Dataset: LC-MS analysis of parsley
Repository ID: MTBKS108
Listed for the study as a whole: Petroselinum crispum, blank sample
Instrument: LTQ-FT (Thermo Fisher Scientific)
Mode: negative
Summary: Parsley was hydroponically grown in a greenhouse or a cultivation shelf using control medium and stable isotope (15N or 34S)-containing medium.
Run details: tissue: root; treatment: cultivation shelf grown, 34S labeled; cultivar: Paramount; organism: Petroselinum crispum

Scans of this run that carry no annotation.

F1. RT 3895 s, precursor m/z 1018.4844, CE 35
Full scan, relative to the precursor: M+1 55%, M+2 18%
m/z | 955.716 | 873.498 | 986.966 | 1000.673 | 1000.059 | 467.331 | 910.437 | 817.453 | 956.363
height | 999 | 668 | 550 | 506 | 296 | 248 | 190 | 139 | 123

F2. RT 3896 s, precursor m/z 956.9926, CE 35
m/z | 524.448 | 938.539 | 523.438 | 732.573 | 596.336 | 614.530 | 454.470 | 453.479 | 894.667 | 613.397
height | 999 | 451 | 450 | 331 | 287 | 256 | 192 | 160 | 110 | 109

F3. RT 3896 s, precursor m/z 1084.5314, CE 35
m/z | 842.360 | 444.258 | 1019.787 | 894.504 | 955.502 | 1040.359 | 904.144 | 722.425 | 1066.436 | 778.293
height | 999 | 305 | 274 | 266 | 235 | 205 | 202 | 175 | 171 | 123

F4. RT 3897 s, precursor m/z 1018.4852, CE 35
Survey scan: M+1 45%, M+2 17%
m/z | 547.404 | 955.936 | 1000.768 | 974.633 | 839.458
height | 999 | 867 | 721 | 593 | 349

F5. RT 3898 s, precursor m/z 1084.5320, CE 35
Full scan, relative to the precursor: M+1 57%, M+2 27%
m/z | 825.424 | 788.166 | 762.151 | 1052.786 | 1056.896 | 956.379 | 842.007 | 771.742 | 806.305 | 1040.869
height | 999 | 814 | 728 | 259 | 254 | 246 | 225 | 218 | 180 | 168

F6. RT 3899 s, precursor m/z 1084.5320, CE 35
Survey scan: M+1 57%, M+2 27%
m/z | 843.292 | 776.647 | 713.596 | 949.391 | 999.615 | 842.169 | 1023.879 | 690.500 | 528.951 | 855.797
height | 999 | 810 | 204 | 193 | 177 | 131 | 121 | 89 | 70 | 44

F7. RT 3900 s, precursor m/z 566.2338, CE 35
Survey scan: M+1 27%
m/z | 308.191 | 524.261 | 254.125 | 272.160 | 550.380 | 179.023 | 290.172 | 309.166 | 482.326 | 522.382
height | 999 | 595 | 176 | 167 | 86 | 48 | 45 | 43 | 38 | 36

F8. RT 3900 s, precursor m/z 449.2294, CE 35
m/z | 321.226 | 245.183 | 431.209 | 403.337 | 159.974 | 280.188 | 277.162 | 387.369 | 417.346 | 229.159
height | 999 | 546 | 217 | 169 | 157 | 139 | 120 | 107 | 86 | 65

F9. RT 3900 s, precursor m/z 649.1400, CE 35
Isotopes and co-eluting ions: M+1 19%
m/z | 605.215 | 484.361 | 603.286 | 518.568 | 581.268 | 606.225 | 397.390 | 630.037 | 516.010 | 631.406
height | 999 | 315 | 153 | 134 | 124 | 89 | 57 | 56 | 50 | 45

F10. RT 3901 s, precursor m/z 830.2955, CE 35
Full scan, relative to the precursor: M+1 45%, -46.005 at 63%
m/z | 786.377 | 812.375 | 798.246 | 739.850 | 506.203 | 588.189 | 470.279 | 669.206 | 754.703 | 780.347
height | 999 | 401 | 393 | 122 | 107 | 98 | 95 | 93 | 88 | 86

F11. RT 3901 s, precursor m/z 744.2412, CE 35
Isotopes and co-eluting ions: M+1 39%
m/z | 406.172 | 450.253 | 388.230 | 726.416 | 370.258 | 722.173 | 449.328 | 486.189 | 697.969 | 699.388
height | 999 | 802 | 259 | 216 | 196 | 107 | 98 | 97 | 85 | 81

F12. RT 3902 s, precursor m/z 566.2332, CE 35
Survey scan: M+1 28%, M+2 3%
m/z | 308.054 | 272.160 | 306.171 | 254.128 | 548.425 | 179.105 | 522.422 | 469.692 | 289.891 | 470.525
height | 999 | 286 | 278 | 245 | 121 | 64 | 61 | 45 | 44 | 32

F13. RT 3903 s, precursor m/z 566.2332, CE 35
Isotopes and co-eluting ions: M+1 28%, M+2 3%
m/z | 308.101 | 524.362 | 272.164 | 254.056 | 290.147
height | 999 | 176 | 99 | 61 | 52

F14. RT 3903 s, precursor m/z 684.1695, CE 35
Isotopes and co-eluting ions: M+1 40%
m/z | 308.174 | 602.430 | 666.140 | 601.824 | 254.134 | 566.463 | 272.328 | 667.893 | 555.044 | 290.149
height | 999 | 594 | 205 | 185 | 99 | 60 | 55 | 48 | 48 | 46

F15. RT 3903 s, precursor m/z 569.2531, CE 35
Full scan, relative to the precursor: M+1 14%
m/z | 308.117 | 309.159 | 383.429 | 254.139 | 525.333 | 255.052 | 497.382 | 523.199 | 272.106 | 551.455
height | 999 | 608 | 153 | 71 | 71 | 63 | 56 | 52 | 48 | 43

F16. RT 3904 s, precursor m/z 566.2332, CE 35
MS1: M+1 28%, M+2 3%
m/z | 523.329 | 308.096 | 309.124 | 272.057 | 307.195 | 481.376 | 273.168 | 471.318
height | 999 | 125 | 120 | 45 | 43 | 37 | 36 | 30

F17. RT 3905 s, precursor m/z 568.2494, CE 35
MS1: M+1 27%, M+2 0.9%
m/z | 308.075 | 272.178 | 254.057 | 524.275 | 523.257 | 290.126
height | 999 | 71 | 69 | 60 | 57 | 55

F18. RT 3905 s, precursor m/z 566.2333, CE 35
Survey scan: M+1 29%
m/z | 308.181 | 306.177 | 272.163 | 254.033 | 548.430 | 522.480 | 521.694 | 290.026 | 437.294 | 178.925
height | 999 | 482 | 262 | 159 | 71 | 58 | 54 | 53 | 34 | 33

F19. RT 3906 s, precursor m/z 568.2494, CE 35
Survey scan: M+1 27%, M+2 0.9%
m/z | 308.136 | 309.125 | 272.174 | 383.361 | 254.142 | 497.458 | 525.343 | 255.202 | 290.234 | 273.162
height | 999 | 731 | 108 | 106 | 83 | 65 | 52 | 44 | 36 | 36

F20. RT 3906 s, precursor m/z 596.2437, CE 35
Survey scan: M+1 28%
m/z | 323.202 | 272.074 | 324.225 | 254.204 | 273.097 | 578.159 | 579.282 | 255.093 | 179.006 | 210.049
height | 999 | 562 | 393 | 143 | 122 | 117 | 67 | 41 | 41 | 39

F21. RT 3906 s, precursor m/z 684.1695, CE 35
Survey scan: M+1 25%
m/z | 308.137 | 602.212 | 665.990 | 290.090 | 272.236 | 254.181 | 566.390 | 375.121
height | 999 | 461 | 266 | 87 | 62 | 61 | 58 | 32

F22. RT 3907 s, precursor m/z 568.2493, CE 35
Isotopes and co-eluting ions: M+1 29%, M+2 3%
m/z | 308.076 | 309.166 | 254.172 | 272.187 | 273.195 | 551.273 | 525.019 | 290.096 | 473.309
height | 999 | 603 | 60 | 54 | 43 | 41 | 40 | 40 | 35

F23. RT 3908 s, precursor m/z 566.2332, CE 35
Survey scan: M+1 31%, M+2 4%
m/z | 306.198 | 308.185 | 272.088 | 254.153 | 469.229 | 288.222 | 470.516 | 548.291 | 521.767 | 522.641
height | 999 | 971 | 366 | 264 | 119 | 95 | 87 | 86 | 79 | 72

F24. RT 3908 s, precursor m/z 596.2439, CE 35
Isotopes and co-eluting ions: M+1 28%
m/z | 323.196 | 324.283 | 272.208 | 254.129 | 273.166 | 579.267 | 578.180 | 210.118 | 467.220 | 468.213
height | 999 | 733 | 606 | 171 | 151 | 141 | 126 | 62 | 55 | 52

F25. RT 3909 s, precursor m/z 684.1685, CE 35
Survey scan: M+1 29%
m/z | 308.022 | 602.204 | 666.120 | 272.145 | 566.234 | 553.988 | 254.130 | 290.074
height | 999 | 426 | 237 | 105 | 88 | 66 | 62 | 42

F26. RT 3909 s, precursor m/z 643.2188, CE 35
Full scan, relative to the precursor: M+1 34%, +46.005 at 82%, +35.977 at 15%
m/z | 491.305 | 371.238 | 599.177 | 625.128 | 308.772 | 571.245
height | 999 | 61 | 61 | 41 | 32 | 31

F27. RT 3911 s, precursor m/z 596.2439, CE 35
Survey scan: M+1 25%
m/z | 323.193 | 272.096 | 324.276 | 254.081 | 578.173 | 467.286 | 273.207 | 579.195 | 210.142 | 179.093
height | 999 | 597 | 288 | 156 | 152 | 90 | 87 | 61 | 36 | 32

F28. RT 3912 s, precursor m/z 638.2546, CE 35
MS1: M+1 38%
m/z | 606.218 | 562.296 | 588.352 | 526.335 | 620.320
height | 999 | 282 | 106 | 62 | 44

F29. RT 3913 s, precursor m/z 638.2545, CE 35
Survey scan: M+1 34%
m/z | 606.198 | 562.299 | 588.379 | 526.350 | 620.382
height | 999 | 305 | 112 | 59 | 45

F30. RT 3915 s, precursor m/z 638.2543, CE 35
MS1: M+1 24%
m/z | 606.207 | 562.290 | 588.383 | 526.387 | 620.187 | 594.334
height | 999 | 285 | 93 | 69 | 37 | 34

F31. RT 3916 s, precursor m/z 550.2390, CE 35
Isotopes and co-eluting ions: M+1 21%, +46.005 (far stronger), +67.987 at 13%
m/z | 532.355 | 506.395 | 421.347 | 457.363 | 514.032 | 272.100 | 254.127 | 348.310 | 470.230 | 362.338
height | 999 | 274 | 135 | 91 | 88 | 86 | 77 | 56 | 51 | 50

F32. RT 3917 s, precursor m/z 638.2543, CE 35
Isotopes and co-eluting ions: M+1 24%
m/z | 607.222 | 606.221 | 563.386 | 562.289 | 589.388 | 527.333 | 621.259 | 595.318 | 315.296 | 588.324
height | 999 | 403 | 309 | 142 | 121 | 67 | 36 | 34 | 32 | 32

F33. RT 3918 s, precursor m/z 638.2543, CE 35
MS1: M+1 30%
m/z | 607.251 | 563.394 | 606.255 | 562.337 | 589.398 | 621.364 | 527.329 | 316.244 | 315.295 | 588.412
height | 999 | 359 | 289 | 114 | 83 | 58 | 46 | 44 | 38 | 32

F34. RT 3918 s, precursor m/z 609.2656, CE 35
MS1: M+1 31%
m/z | 577.294 | 517.322 | 473.219 | 390.253 | 491.259 | 533.236 | 447.384 | 565.257 | 406.286 | 302.376
height | 999 | 368 | 115 | 84 | 77 | 73 | 64 | 57 | 55 | 52

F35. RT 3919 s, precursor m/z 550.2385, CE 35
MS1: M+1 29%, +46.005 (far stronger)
m/z | 532.267 | 506.326 | 421.363 | 457.328 | 514.281 | 475.312 | 272.226 | 254.101 | 488.152 | 431.367
height | 999 | 263 | 122 | 99 | 79 | 62 | 61 | 57 | 45 | 38

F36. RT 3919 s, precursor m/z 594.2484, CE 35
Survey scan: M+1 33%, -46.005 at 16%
m/z | 321.221 | 272.199 | 576.310 | 550.278 | 254.108 | 465.224 | 575.496 | 289.190 | 209.863 | 284.754
height | 999 | 818 | 318 | 162 | 138 | 120 | 116 | 74 | 60 | 60

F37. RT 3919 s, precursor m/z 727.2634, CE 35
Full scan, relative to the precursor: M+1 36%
m/z | 709.261 | 449.262 | 691.244 | 405.242 | 598.186 | 683.418 | 431.122 | 369.209 | 233.084 | 320.194
height | 999 | 984 | 929 | 324 | 282 | 272 | 268 | 252 | 233 | 222

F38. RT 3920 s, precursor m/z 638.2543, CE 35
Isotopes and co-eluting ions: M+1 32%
m/z | 607.278 | 606.389 | 563.345 | 562.315 | 589.286 | 316.321 | 527.294 | 595.230 | 588.360 | 621.304
height | 999 | 517 | 348 | 129 | 107 | 77 | 64 | 44 | 44 | 43

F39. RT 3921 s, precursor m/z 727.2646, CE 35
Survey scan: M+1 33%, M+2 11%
m/z | 709.270 | 691.253 | 449.147 | 431.172 | 683.296 | 413.187 | 369.116 | 320.177 | 233.070 | 302.095
height | 999 | 740 | 604 | 423 | 272 | 246 | 226 | 207 | 180 | 130

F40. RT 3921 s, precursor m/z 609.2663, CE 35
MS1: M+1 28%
m/z | 577.168 | 517.173 | 473.331 | 302.284 | 491.270 | 533.301 | 388.400 | 353.260 | 564.277 | 565.363
height | 999 | 216 | 133 | 100 | 70 | 68 | 54 | 50 | 42 | 37

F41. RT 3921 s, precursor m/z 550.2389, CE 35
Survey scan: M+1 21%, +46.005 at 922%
m/z | 532.353 | 506.340 | 457.272 | 514.097 | 272.106 | 421.242 | 254.155 | 277.114 | 470.345 | 488.315
height | 999 | 265 | 116 | 102 | 92 | 68 | 63 | 46 | 45 | 42

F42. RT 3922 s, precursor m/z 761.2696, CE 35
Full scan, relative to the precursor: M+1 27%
m/z | 449.327 | 743.266 | 405.290 | 485.191 | 483.133 | 609.191 | 369.207 | 439.226 | 717.371 | 465.234
height | 999 | 935 | 922 | 286 | 241 | 241 | 213 | 195 | 147 | 132

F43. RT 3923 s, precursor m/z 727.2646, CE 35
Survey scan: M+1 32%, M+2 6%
m/z | 709.340 | 449.217 | 691.228 | 431.171 | 683.478 | 413.243 | 320.161 | 369.266 | 647.275 | 405.239
height | 999 | 928 | 813 | 458 | 352 | 326 | 297 | 269 | 257 | 220

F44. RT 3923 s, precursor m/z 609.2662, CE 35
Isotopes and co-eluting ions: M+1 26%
m/z | 577.294 | 517.192 | 591.367 | 473.188 | 533.215 | 491.444 | 317.213 | 489.407 | 515.406 | 353.259
height | 999 | 437 | 122 | 84 | 77 | 72 | 68 | 67 | 62 | 52

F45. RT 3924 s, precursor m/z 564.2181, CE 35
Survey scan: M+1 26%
m/z | 308.140 | 270.167 | 269.132 | 546.379 | 432.283 | 254.129 | 520.292 | 272.089 | 484.303 | 306.228
height | 999 | 508 | 423 | 227 | 203 | 200 | 172 | 127 | 76 | 75

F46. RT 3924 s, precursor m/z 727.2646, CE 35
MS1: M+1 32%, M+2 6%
m/z | 709.337 | 449.217 | 691.333 | 431.177 | 710.451 | 692.375 | 320.112 | 683.222 | 369.128 | 233.036
height | 999 | 787 | 678 | 575 | 498 | 476 | 368 | 297 | 297 | 262

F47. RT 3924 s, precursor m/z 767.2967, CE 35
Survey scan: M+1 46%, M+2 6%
m/z | 509.279 | 491.244 | 473.272
height | 999 | 99 | 31

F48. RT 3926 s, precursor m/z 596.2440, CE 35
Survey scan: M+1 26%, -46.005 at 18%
m/z | 323.179 | 272.156 | 254.040 | 578.280 | 577.668 | 467.221 | 210.117
height | 999 | 496 | 165 | 124 | 60 | 57 | 46

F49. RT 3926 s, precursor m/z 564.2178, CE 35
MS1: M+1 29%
m/z | 308.105 | 270.048 | 269.107 | 546.201 | 520.285 | 272.128 | 254.094 | 432.307 | 484.261 | 290.182
height | 999 | 321 | 244 | 235 | 114 | 91 | 80 | 73 | 73 | 53

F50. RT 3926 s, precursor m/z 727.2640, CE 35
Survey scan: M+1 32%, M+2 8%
m/z | 709.289 | 449.153 | 691.280 | 431.185 | 710.366 | 233.069 | 683.367 | 413.233 | 320.149 | 369.269
height | 999 | 755 | 684 | 466 | 407 | 318 | 315 | 226 | 199 | 198

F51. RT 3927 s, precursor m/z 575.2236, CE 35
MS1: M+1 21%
m/z | 401.307 | 457.164 | 531.234 | 515.118 | 484.401 | 513.417 | 378.973 | 557.643 | 314.308 | 479.730
height | 999 | 164 | 138 | 112 | 108 | 101 | 86 | 80 | 71 | 61

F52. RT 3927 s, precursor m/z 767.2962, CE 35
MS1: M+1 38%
m/z | 509.225 | 491.324 | 473.204 | 455.339
height | 999 | 121 | 42 | 32

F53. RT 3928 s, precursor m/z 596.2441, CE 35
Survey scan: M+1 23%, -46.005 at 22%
m/z | 323.186 | 272.133 | 254.125 | 578.260 | 467.227 | 179.076 | 210.043
height | 999 | 623 | 195 | 171 | 92 | 36 | 34

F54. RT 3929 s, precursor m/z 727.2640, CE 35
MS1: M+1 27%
m/z | 709.338 | 449.122 | 691.228 | 431.222 | 692.270 | 710.334 | 683.317 | 369.245 | 450.183 | 413.138
height | 999 | 917 | 841 | 474 | 437 | 333 | 279 | 265 | 233 | 229

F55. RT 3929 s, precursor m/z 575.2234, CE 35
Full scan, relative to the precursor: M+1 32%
m/z | 401.301 | 413.243 | 557.212 | 457.298 | 539.500 | 531.238 | 513.164 | 357.406 | 558.294 | 363.059
height | 999 | 310 | 206 | 129 | 107 | 91 | 81 | 80 | 77 | 77

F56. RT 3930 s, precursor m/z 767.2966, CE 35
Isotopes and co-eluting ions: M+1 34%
m/z | 509.318 | 491.296 | 473.138 | 749.202 | 455.230
height | 999 | 88 | 42 | 38 | 34

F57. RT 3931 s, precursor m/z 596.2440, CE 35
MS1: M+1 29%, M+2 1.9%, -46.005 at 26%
m/z | 323.233 | 272.124 | 254.058 | 578.190 | 467.235 | 179.069 | 210.087
height | 999 | 687 | 427 | 330 | 101 | 69 | 54

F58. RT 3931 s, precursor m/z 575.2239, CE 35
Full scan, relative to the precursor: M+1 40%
m/z | 401.269 | 531.004 | 457.257 | 436.973 | 384.243 | 484.890 | 557.069 | 487.127 | 445.834 | 301.181
height | 999 | 155 | 153 | 82 | 61 | 50 | 43 | 40 | 36 | 34

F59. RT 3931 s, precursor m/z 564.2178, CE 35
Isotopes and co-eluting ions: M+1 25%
m/z | 308.122 | 309.181 | 547.377 | 521.178 | 469.373 | 272.023 | 485.176 | 290.046 | 546.246 | 271.154
height | 999 | 668 | 475 | 250 | 163 | 127 | 108 | 94 | 91 | 85

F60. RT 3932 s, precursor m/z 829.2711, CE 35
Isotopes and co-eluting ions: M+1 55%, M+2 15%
m/z | 697.279
height | 999
